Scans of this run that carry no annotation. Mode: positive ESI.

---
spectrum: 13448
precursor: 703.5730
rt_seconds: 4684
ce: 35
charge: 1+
mz: [290.139,423.311,515.415,523.544,579.753,585.620,628.540,686.533,687.533]
rel_int: [58,98,154,57,55,146,115,999,722]

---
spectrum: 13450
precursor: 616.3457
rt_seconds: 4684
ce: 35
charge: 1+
mz: [220.048,268.063,286.057,304.128,313.254,454.172,514.344,532.215,562.427,580.254,598.170]
rel_int: [262,59,285,316,115,31,56,501,32,488,999]

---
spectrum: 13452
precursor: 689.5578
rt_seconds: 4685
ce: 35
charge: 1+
mz: [375.303,376.055,488.521,503.265,522.334,548.306,612.646,660.586,671.430]
rel_int: [260,68,27,39,32,38,38,25,999]

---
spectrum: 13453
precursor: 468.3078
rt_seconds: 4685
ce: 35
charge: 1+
mz: [184.011,450.456]
rel_int: [888,999]

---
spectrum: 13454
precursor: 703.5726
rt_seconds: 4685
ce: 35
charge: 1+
mz: [337.669,441.228,520.140,564.818,573.470,620.745,627.528,667.138,673.815,686.576,687.638,688.634]
rel_int: [60,33,33,106,30,138,29,47,76,999,311,105]

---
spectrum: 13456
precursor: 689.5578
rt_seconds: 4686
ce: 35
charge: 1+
mz: [244.957,246.921,248.916,351.200,363.889,373.963,377.230,393.256,502.932,527.040,534.094,602.634,620.767,655.761,672.418,673.073,673.707,674.709]
rel_int: [27,36,38,44,37,33,738,63,52,179,46,45,36,37,999,69,371,94]

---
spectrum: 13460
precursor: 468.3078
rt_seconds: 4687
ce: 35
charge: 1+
mz: [184.001,450.377]
rel_int: [842,999]

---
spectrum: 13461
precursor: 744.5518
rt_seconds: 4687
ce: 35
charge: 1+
mz: [463.375,603.018,603.636,726.257,727.456]
rel_int: [34,26,999,30,54]

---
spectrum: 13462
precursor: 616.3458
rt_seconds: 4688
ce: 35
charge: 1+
mz: [220.054,267.960,286.058,304.090,453.986,514.487,532.228,562.391,580.223,598.173]
rel_int: [206,74,199,257,29,38,638,67,398,999]

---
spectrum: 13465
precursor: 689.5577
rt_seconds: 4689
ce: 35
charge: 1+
mz: [274.133,300.350,374.121,375.419,376.221,377.308,612.434,671.538]
rel_int: [134,51,150,248,85,160,40,999]

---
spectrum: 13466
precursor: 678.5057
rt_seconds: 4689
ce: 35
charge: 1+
mz: [346.275,364.248,386.288,422.393,440.321,468.416,485.301,494.122,495.399,545.388,548.539,550.778,551.465,604.561,642.710,643.739,660.038,669.395]
rel_int: [82,226,88,128,116,94,260,248,102,87,483,89,222,130,431,166,999,278]

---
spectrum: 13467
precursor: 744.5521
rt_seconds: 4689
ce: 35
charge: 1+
mz: [603.554,727.418]
rel_int: [999,26]

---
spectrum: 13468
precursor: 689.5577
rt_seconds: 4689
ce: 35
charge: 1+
mz: [298.131,352.062,363.831,377.213,391.451,398.459,417.858,522.837,528.206,550.437,575.251,610.447,613.365,616.474,631.665,642.177,672.484,673.520]
rel_int: [59,67,73,999,53,114,86,84,49,70,134,142,211,77,65,45,844,180]

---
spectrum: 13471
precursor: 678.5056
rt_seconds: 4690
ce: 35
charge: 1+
mz: [250.068,331.314,364.250,366.179,421.473,422.436,463.363,494.168,495.342,496.485,586.573,589.437,640.662,642.206,646.215,658.437,659.434,660.484]
rel_int: [62,120,72,61,47,223,65,85,52,530,106,74,166,273,72,142,180,999]

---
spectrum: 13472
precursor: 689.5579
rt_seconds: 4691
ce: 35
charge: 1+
mz: [321.237,359.189,371.278,375.037,377.216,379.308,483.806,489.364,528.529,531.554,550.029,573.513,604.356,613.484,637.556,659.123,672.538,673.584]
rel_int: [106,40,46,110,999,77,32,79,56,46,57,48,114,112,62,47,789,329]

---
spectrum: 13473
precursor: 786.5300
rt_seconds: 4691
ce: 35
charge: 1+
mz: [601.606,649.997]
rel_int: [999,23]

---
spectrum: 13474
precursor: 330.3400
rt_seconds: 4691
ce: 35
mz: [294.345,312.313]
rel_int: [46,999]

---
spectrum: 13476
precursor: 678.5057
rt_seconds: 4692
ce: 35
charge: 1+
mz: [288.846,298.168,305.933,365.202,450.286,478.409,495.927,548.589,629.558,659.380,660.519]
rel_int: [279,205,308,429,612,999,140,311,128,622,286]

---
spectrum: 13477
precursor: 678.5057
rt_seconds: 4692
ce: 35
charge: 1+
mz: [364.068,365.223,369.242,440.159,450.458,451.295,468.306,469.472,492.668,496.443,497.364,597.089,605.698,625.763,634.266,643.656,660.880,661.707]
rel_int: [243,242,382,160,557,215,331,137,264,416,125,189,453,118,184,817,999,506]

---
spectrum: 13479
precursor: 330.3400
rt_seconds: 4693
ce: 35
mz: [294.297,312.343]
rel_int: [55,999]

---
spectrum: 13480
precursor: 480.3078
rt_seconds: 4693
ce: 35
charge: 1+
mz: [184.029,462.374]
rel_int: [224,999]

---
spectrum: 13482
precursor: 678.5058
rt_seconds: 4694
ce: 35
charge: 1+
mz: [367.213,369.383,393.332,450.687,467.983,469.193,476.255,479.562,492.483,494.481,499.565,500.172,539.526,549.719,613.346,643.752,661.174,661.902]
rel_int: [300,707,478,449,463,931,317,512,334,597,402,309,280,320,662,538,999,654]

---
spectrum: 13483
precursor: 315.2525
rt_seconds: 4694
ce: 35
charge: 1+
mz: [187.988,280.228,298.172]
rel_int: [65,513,999]

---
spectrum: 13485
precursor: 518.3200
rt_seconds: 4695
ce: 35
mz: [184.008,500.391]
rel_int: [886,999]

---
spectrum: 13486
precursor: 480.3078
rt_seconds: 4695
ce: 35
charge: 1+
mz: [184.066,462.378]
rel_int: [222,999]

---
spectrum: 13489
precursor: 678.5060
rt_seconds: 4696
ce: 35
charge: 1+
mz: [207.053,279.286,349.066,353.382,422.500,423.459,450.319,468.404,469.470,496.258,524.004,530.497,539.386,619.714,643.609,652.481,660.534,661.358]
rel_int: [209,298,154,228,325,650,716,450,145,934,517,347,210,291,179,180,688,999]

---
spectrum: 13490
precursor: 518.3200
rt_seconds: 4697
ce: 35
mz: [184.030,500.382]
rel_int: [755,999]

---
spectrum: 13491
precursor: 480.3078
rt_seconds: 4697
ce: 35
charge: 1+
mz: [184.006,462.393]
rel_int: [181,999]

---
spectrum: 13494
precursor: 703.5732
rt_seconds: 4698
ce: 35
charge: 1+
mz: [364.226,520.710,541.334,685.533,686.520]
rel_int: [26,25,24,999,260]

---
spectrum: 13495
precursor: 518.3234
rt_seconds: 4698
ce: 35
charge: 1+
mz: [183.981,500.428]
rel_int: [779,999]

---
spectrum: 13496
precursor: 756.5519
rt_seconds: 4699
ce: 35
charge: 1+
mz: [262.231,500.432,547.119,573.577,615.249,657.483,660.762,702.687,713.063,727.043,731.018]
rel_int: [220,512,260,999,491,469,110,431,192,165,720]

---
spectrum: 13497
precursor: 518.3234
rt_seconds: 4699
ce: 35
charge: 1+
mz: [184.017,185.072,500.427,501.423]
rel_int: [763,61,999,419]

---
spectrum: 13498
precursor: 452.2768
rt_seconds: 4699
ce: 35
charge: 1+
mz: [311.336,391.131,434.160]
rel_int: [375,67,999]

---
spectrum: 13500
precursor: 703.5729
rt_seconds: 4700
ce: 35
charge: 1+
mz: [503.677,626.289,627.634,664.771,685.543,686.665]
rel_int: [21,22,22,33,999,538]

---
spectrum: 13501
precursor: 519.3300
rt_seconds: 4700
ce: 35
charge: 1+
mz: [183.991,185.125,500.401,501.504]
rel_int: [783,52,999,298]

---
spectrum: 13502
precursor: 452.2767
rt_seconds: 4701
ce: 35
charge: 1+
mz: [311.338,391.071,434.187]
rel_int: [451,39,999]

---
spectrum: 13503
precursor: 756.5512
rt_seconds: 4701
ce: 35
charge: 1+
mz: [262.194,451.729,459.357,469.429,478.478,481.215,496.818,506.315,548.924,579.232,604.560,606.421,609.633,614.595,615.383,620.324,704.478,738.544]
rel_int: [544,565,219,284,466,452,386,420,240,235,252,518,258,999,172,405,290,772]

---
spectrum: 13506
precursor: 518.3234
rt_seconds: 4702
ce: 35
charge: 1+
mz: [184.002,185.141,500.425,501.430]
rel_int: [810,51,999,422]

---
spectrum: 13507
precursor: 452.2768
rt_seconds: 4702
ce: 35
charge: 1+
mz: [311.245,391.111,434.162]
rel_int: [446,49,999]

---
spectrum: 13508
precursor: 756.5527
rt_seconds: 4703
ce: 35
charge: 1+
mz: [259.939,262.050,291.003,474.331,476.668,500.375,565.353,571.075,573.523,578.436,613.730,618.272,631.274,656.364,664.249,685.677,694.559,738.488]
rel_int: [525,993,561,564,999,432,504,453,314,475,712,588,369,705,308,324,259,369]

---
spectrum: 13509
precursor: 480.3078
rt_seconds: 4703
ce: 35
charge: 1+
mz: [184.067,185.117,462.415,463.368]
rel_int: [257,38,418,999]

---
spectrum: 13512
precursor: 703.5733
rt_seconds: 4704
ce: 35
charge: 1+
mz: [363.758,364.431,365.285,521.105,535.075,577.481,626.675,673.704,685.545,694.714]
rel_int: [53,171,49,48,137,25,24,48,999,65]

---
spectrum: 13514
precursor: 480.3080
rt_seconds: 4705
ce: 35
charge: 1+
mz: [184.084,184.970,462.328,463.447]
rel_int: [157,44,170,999]

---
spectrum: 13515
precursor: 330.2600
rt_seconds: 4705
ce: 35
mz: [154.898,172.877,277.269,294.973,312.338]
rel_int: [51,87,100,192,999]

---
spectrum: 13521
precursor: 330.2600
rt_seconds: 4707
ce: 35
mz: [154.982,172.853,277.246,295.261,312.377]
rel_int: [36,56,73,92,999]

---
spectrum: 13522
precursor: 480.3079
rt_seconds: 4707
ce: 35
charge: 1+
mz: [184.059,185.038,462.394,463.375]
rel_int: [309,35,651,999]

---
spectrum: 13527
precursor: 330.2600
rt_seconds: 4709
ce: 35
mz: [155.020,173.018,211.164,277.301,295.161,312.316]
rel_int: [62,105,24,157,205,999]

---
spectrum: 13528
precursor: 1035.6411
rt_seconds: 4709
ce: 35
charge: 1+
mz: [500.342,518.389,532.412,701.345,976.715]
rel_int: [254,999,90,186,29]

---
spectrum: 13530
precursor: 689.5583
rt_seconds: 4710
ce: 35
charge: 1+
mz: [374.327,466.988,491.337,527.489,577.894,612.376,645.385,653.305,671.497,672.415]
rel_int: [23,38,56,40,27,76,28,61,999,64]

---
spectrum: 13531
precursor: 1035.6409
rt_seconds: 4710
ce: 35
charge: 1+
mz: [500.467,518.360,532.193,701.325]
rel_int: [356,999,61,143]

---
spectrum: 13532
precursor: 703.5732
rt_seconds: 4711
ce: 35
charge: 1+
mz: [365.318,494.237,547.551,564.658,686.491,687.660]
rel_int: [73,32,76,62,999,517]

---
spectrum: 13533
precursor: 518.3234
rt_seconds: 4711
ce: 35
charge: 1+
mz: [184.101,185.105,186.123,364.403,450.208,450.985,500.496,502.401]
rel_int: [515,188,126,49,78,25,50,999]

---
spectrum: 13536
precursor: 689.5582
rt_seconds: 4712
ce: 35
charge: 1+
mz: [377.302,450.089,527.600,561.462,590.140,612.538,629.376,671.455]
rel_int: [44,46,59,25,32,103,46,999]

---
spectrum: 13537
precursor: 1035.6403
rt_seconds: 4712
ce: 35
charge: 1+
mz: [500.460,518.299,532.398,701.263]
rel_int: [284,999,92,156]

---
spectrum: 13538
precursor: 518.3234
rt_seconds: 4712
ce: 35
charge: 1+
mz: [184.006,185.083,186.013,364.354,450.301,500.425,501.484,502.414]
rel_int: [503,224,125,25,83,26,78,999]

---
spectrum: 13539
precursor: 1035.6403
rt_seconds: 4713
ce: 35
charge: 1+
mz: [500.497,501.469,518.308,519.384,532.303,533.379,701.309,702.436]
rel_int: [239,101,999,430,49,31,119,78]

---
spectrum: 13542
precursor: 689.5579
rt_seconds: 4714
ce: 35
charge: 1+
mz: [265.070,359.210,375.147,377.693,459.098,505.041,549.055,612.403,670.888,671.558,672.442]
rel_int: [46,67,31,38,49,33,51,123,121,999,58]

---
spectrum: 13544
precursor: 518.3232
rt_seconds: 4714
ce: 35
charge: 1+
mz: [184.001,185.091,186.119,450.468,500.568,501.345,502.476]
rel_int: [598,290,151,30,33,67,999]

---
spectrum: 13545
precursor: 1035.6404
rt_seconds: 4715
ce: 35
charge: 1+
mz: [500.305,501.386,518.250,519.334,532.321,533.312,701.294,702.428,976.553]
rel_int: [219,93,999,277,78,21,104,62,28]

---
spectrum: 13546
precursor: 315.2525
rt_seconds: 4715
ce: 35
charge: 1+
mz: [182.917,187.025,279.262,297.257,300.219]
rel_int: [42,25,248,999,26]

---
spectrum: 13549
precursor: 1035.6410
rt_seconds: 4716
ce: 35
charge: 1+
mz: [500.376,501.487,518.267,519.286,532.246,533.271,701.234,702.401,731.943,976.823,977.633]
rel_int: [392,271,999,642,59,56,110,98,34,28,37]

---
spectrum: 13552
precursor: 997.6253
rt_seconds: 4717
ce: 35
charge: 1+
mz: [462.434,480.445,494.381,500.379,518.405,532.252,604.586,621.251,663.281,938.399,979.209]
rel_int: [551,986,121,402,999,102,28,185,145,42,55]

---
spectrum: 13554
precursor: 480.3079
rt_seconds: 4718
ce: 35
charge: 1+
mz: [184.085,462.377]
rel_int: [204,999]

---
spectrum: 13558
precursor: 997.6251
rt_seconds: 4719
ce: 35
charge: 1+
mz: [462.407,480.314,494.322,500.497,518.393,532.292,621.357,663.442,851.590,938.562,961.694,979.646]
rel_int: [519,833,24,438,999,34,83,50,92,64,25,30]

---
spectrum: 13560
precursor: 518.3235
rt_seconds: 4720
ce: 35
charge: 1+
mz: [184.058,500.329]
rel_int: [855,999]

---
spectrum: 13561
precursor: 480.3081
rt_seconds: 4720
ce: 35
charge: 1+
mz: [183.980,462.365]
rel_int: [198,999]

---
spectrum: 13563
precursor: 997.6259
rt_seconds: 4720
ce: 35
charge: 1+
mz: [462.414,480.356,494.439,500.401,518.320,532.341,621.254,663.218,851.159,938.296,939.041]
rel_int: [306,970,39,407,999,87,133,58,32,44,20]

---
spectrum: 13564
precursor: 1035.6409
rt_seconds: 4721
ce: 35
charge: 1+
mz: [369.883,500.778,501.542,502.558,518.303,519.305,520.286,644.437,679.764,699.449,702.357,703.316,897.839,960.801,963.160,972.719,978.357]
rel_int: [26,176,341,144,751,999,462,77,48,48,162,217,33,35,22,73,33]

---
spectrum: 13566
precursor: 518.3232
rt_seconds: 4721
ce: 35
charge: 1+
mz: [184.081,500.387]
rel_int: [891,999]

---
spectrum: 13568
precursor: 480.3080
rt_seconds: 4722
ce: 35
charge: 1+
mz: [184.106,462.409]
rel_int: [196,999]

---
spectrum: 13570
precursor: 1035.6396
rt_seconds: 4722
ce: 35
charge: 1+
mz: [500.496,501.431,502.532,518.357,519.354,520.406,532.168,533.369,701.656,702.410,703.485,838.443,889.237,977.333]
rel_int: [116,219,83,517,999,249,27,49,127,71,54,20,31,69]

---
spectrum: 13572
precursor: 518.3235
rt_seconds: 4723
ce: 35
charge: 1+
mz: [184.088,500.442]
rel_int: [899,999]

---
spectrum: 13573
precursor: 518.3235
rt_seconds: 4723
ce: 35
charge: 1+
mz: [184.019,185.085,500.394,501.490]
rel_int: [774,46,999,286]

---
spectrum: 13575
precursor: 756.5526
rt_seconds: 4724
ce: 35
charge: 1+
mz: [214.138,231.266,296.346,461.422,475.428,476.474,502.223,571.980,578.350,584.451,589.035,614.587,615.663,631.448,710.376,720.550]
rel_int: [141,470,591,187,556,999,186,376,232,601,202,624,694,599,179,329]

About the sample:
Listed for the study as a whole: food metagenome, blank sample
Instrument: LTQ-FT (Thermo Fisher Scientific)
This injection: food: Bread; organism: food metagenome
Dataset: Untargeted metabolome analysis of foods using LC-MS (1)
